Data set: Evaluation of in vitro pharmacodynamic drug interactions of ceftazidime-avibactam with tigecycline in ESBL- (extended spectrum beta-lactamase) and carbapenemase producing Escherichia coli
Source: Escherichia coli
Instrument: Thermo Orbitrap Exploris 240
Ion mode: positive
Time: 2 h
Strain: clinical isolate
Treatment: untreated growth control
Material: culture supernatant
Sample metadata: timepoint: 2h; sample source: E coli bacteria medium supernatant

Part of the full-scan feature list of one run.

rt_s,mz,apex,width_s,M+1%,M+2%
192,429.282,1.2e6,14,26,-
192,654.348,5.9e5,19,-,-
193,415.255,1.9e6,82,-,-
193,319.205,6.5e5,51,-,-
194,165.102,6.3e5,15,-,-
196,231.162,2.3e6,10,-,-
196,229.147,1.4e6,28,-,-
196,313.154,1.0e6,10,25,-
196,273.144,7.7e5,55,-,-
197,185.128,1.4e6,19,-,-
197,487.312,1.2e6,18,30,-
197,619.344,1.1e6,17,38,-
197,175.086,5.7e5,8,-,-
199,556.370,2.8e6,18,35,-
199,227.175,1.0e6,19,-,-
200,84.081,6.3e5,22,-,-
201,249.090,1.3e6,15,-,-
202,120.081,1.5e6,11,-,-
203,305.149,1.9e6,16,22,-
203,655.438,6.5e5,16,-,-
204,641.422,8.2e5,32,41,-
204,366.178,7.1e5,18,-,-
205,459.260,3.7e6,47,29,4
205,413.275,3.0e6,24,-,-
205,346.233,1.9e6,24,22,-
205,417.216,1.3e6,17,25,-
205,579.358,7.0e5,32,-,-
205,297.126,7.3e6,16,16,-
205,643.438,2.6e6,21,38,-
205,354.179,1.8e6,27,17,-
205,445.301,1.3e6,15,-,-
205,584.321,1.0e6,16,45,-
206,231.162,3.1e6,12,-,-
206,87.100,9.2e5,12,-,-
209,105.104,1.0e6,11,-,-
209,414.279,8.1e5,21,-,-
210,534.422,1.3e6,9,-,-
210,231.216,1.0e6,8,-,-
210,364.186,9.0e5,10,-,-
210,435.354,8.2e5,7,34,-
210,619.474,7.3e5,13,51,-
210,316.236,5.8e5,7,-,-
211,437.369,4.0e6,9,25,-
211,578.354,1.9e6,31,-,-
211,653.420,1.3e6,20,-,-
211,207.207,1.1e6,9,-,-
211,316.210,6.7e5,8,-,-
212,631.438,7.5e6,16,32,9
212,259.165,1.3e6,14,-,-
212,548.392,7.6e5,14,-,-
213,138.091,6.9e5,10,-,-
214,399.260,4.6e6,21,-,-
214,550.334,4.1e6,19,31,-
214,542.390,1.0e6,9,-,-
214,73.084,6.7e5,5,-,-
214,633.417,6.1e5,10,-,-
215,302.207,2.9e6,15,16,-
215,121.065,1.8e6,9,-,-
215,245.128,1.5e6,9,-,-
215,281.098,1.0e6,14,-,-
216,231.162,6.8e6,12,-,-
216,171.149,3.8e6,19,-,-
216,338.204,2.8e6,26,-,-
216,651.406,2.6e6,10,45,-
216,231.218,1.7e6,13,-,-
216,482.296,1.2e6,23,42,-
216,270.182,1.0e6,9,-,-
216,317.220,9.8e5,18,-,-
216,565.341,7.3e5,11,-,-
216,235.111,5.8e5,12,-,-
217,400.263,1.2e6,18,-,-
217,236.116,1.2e6,33,-,-
217,229.097,1.1e6,13,-,-
218,231.162,6.5e6,10,-,-
218,247.144,2.3e6,15,-,-
218,497.242,1.3e6,16,-,-
218,461.333,1.1e6,17,-,-
218,393.223,6.0e5,7,-,-
218,552.350,5.8e5,9,-,-
218,232.167,6.9e6,27,-,-
218,72.079,4.3e6,20,-,-
218,566.354,3.8e6,14,34,-
219,213.160,3.2e6,40,-,-
219,557.401,1.5e6,25,39,-
219,532.370,1.5e6,17,-,-
219,219.149,1.3e6,14,-,-
219,629.422,1.3e6,12,37,-
219,585.407,1.2e6,10,-,-
219,333.334,1.2e6,34,-,-
219,279.133,9.2e5,19,-,-
220,185.165,4.2e6,35,15,-
220,564.338,2.3e6,18,-,-
220,228.416,1.2e6,19,-,-
220,358.173,1.1e6,14,-,-
220,570.302,8.0e5,16,-,-
220,374.147,6.0e5,21,-,-
221,270.202,1.6e6,9,-,-
221,760.470,6.0e5,14,-,-
222,71.068,6.7e5,13,-,-
222,724.394,6.1e5,13,-,-
